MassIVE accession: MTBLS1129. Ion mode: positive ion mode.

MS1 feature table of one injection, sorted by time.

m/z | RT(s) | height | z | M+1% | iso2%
497.578 | 183 | 3.0e4 | 3 | 81 | -
373.435 | 183 | 9.3e3 | 2 | 41 | -
373.684 | 183 | 7.2e3 | 2 | 23 | -
745.861 | 183 | 5.7e3 | 2 | 76 | -
830.422 | 183 | 4.6e3 | 2 | 91 | -
257.975 | 183 | 4.5e3 | - | - | -
274.137 | 183 | 1.6e4 | 2 | 34 | -
420.202 | 183 | 1.2e4 | 2 | 27 | -
559.598 | 183 | 1.1e4 | 3 | 92 | -
420.453 | 183 | 7.6e3 | - | - | -
643.318 | 183 | 6.1e3 | - | - | -
587.792 | 183 | 1.2e4 | 2 | 36 | -
587.545 | 183 | 9.4e3 | 2 | 94 | -
400.196 | 183 | 7.3e3 | - | - | -
665.349 | 183 | 7.1e3 | 1 | 40 | -
457.007 | 183 | 5.1e3 | 2 | 71 | -
532.920 | 183 | 4.7e3 | 3 | 74 | -
520.269 | 184 | 2.0e4 | 3 | 82 | -
457.263 | 184 | 6.5e3 | - | - | -
779.896 | 184 | 5.6e3 | - | - | -
783.391 | 184 | 4.4e3 | 3 | 78 | -
540.042 | 184 | 7.7e3 | - | - | -
539.790 | 184 | 6.8e3 | 2 | 77 | -
458.251 | 184 | 4.7e3 | - | - | -
458.499 | 184 | 4.5e3 | - | - | -
185.023 | 184 | 4.3e3 | - | - | -
664.845 | 184 | 6.0e3 | - | - | -
540.285 | 184 | 5.1e3 | - | - | -
493.884 | 185 | 2.3e4 | 3 | 77 | -
370.666 | 185 | 2.0e4 | 2 | 35 | -
662.808 | 185 | 1.4e4 | 2 | 65 | -
588.870 | 185 | 1.3e4 | 2 | 68 | -
690.344 | 185 | 8.7e3 | 1 | 42 | -
558.609 | 185 | 8.2e3 | - | - | -
364.648 | 185 | 5.4e3 | - | - | -
517.272 | 185 | 4.3e3 | - | - | -
628.314 | 185 | 1.9e4 | 1 | 10 | -
370.918 | 185 | 1.5e4 | - | - | -
475.561 | 185 | 9.6e3 | 3 | 84 | -
536.254 | 185 | 8.3e3 | 3 | 62 | -
740.317 | 185 | 7.9e3 | 2 | 73 | -
640.301 | 185 | 6.9e3 | 3 | 101 | -
480.475 | 185 | 6.8e3 | - | - | -
817.937 | 185 | 6.4e3 | 2 | 96 | -
598.777 | 185 | 5.7e3 | 2 | 91 | -
506.534 | 185 | 5.4e3 | 3 | 71 | -
940.965 | 185 | 5.2e3 | 2 | 98 | -
627.330 | 185 | 1.4e4 | - | - | -
556.991 | 185 | 9.6e3 | 3 | 98 | -
470.999 | 185 | 8.1e3 | - | - | -
470.750 | 185 | 7.0e3 | - | - | -
480.722 | 185 | 5.9e3 | - | - | -
466.762 | 185 | 6.7e3 | 2 | 51 | -
539.277 | 186 | 1.3e4 | 3 | 95 | -
527.806 | 186 | 2.2e4 | 2 | 57 | -
505.592 | 186 | 2.1e4 | 3 | 80 | -
436.223 | 186 | 2.0e4 | 3 | 83 | -
327.418 | 186 | 1.1e4 | 2 | 28 | -
653.828 | 186 | 9.5e3 | 2 | 68 | -
327.671 | 186 | 8.8e3 | - | - | -
585.824 | 186 | 6.3e3 | - | - | -
757.887 | 186 | 5.7e3 | 2 | 73 | -
645.845 | 186 | 5.7e3 | 2 | 90 | -
423.784 | 186 | 5.7e3 | 3 | 54 | -
486.586 | 186 | 2.4e4 | 3 | 82 | -
651.320 | 186 | 1.9e4 | 3 | 106 | -
442.758 | 186 | 1.0e4 | 2 | 48 | -
443.012 | 186 | 9.6e3 | - | - | -
729.377 | 186 | 8.7e3 | 2 | 65 | -
590.818 | 186 | 6.8e3 | 2 | 57 | -
499.235 | 186 | 5.1e3 | 3 | 66 | -
665.340 | 186 | 4.2e3 | 2 | 65 | -
243.206 | 187 | 1.4e4 | - | - | -
548.555 | 187 | 1.3e4 | - | - | -
557.538 | 187 | 5.8e3 | - | - | -
498.230 | 187 | 5.6e3 | 2 | 67 | -
498.479 | 187 | 5.1e3 | - | - | -
663.976 | 187 | 4.6e3 | 3 | 99 | -
374.681 | 187 | 4.4e3 | - | - | -
651.325 | 187 | 2.2e4 | 3 | 92 | -
506.265 | 187 | 2.1e4 | 2 | 62 | -
730.064 | 187 | 1.2e4 | 3 | 157 | -
507.022 | 187 | 4.9e3 | - | - | -
489.736 | 187 | 3.3e4 | 2 | 60 | -
680.360 | 187 | 2.2e4 | 1 | 31 | 13
940.511 | 187 | 1.9e4 | 1 | 51 | -
506.519 | 187 | 1.9e4 | - | - | -
470.984 | 187 | 1.7e4 | - | - | -
481.751 | 187 | 9.8e3 | 2 | 61 | -
674.682 | 187 | 8.7e3 | 3 | 130 | -
500.724 | 187 | 5.3e3 | 2 | 55 | -
461.754 | 187 | 4.2e3 | 2 | 58 | -
272.936 | 188 | 7.2e3 | - | - | -
675.631 | 188 | 6.2e3 | 3 | 116 | -
793.442 | 188 | 6.1e3 | - | - | -
709.011 | 188 | 4.4e3 | 3 | 114 | -
912.498 | 188 | 1.1e4 | 1 | 47 | -
475.729 | 188 | 1.1e4 | 2 | 54 | -
467.744 | 188 | 5.9e3 | - | - | -
567.275 | 188 | 5.2e3 | 1 | 35 | -
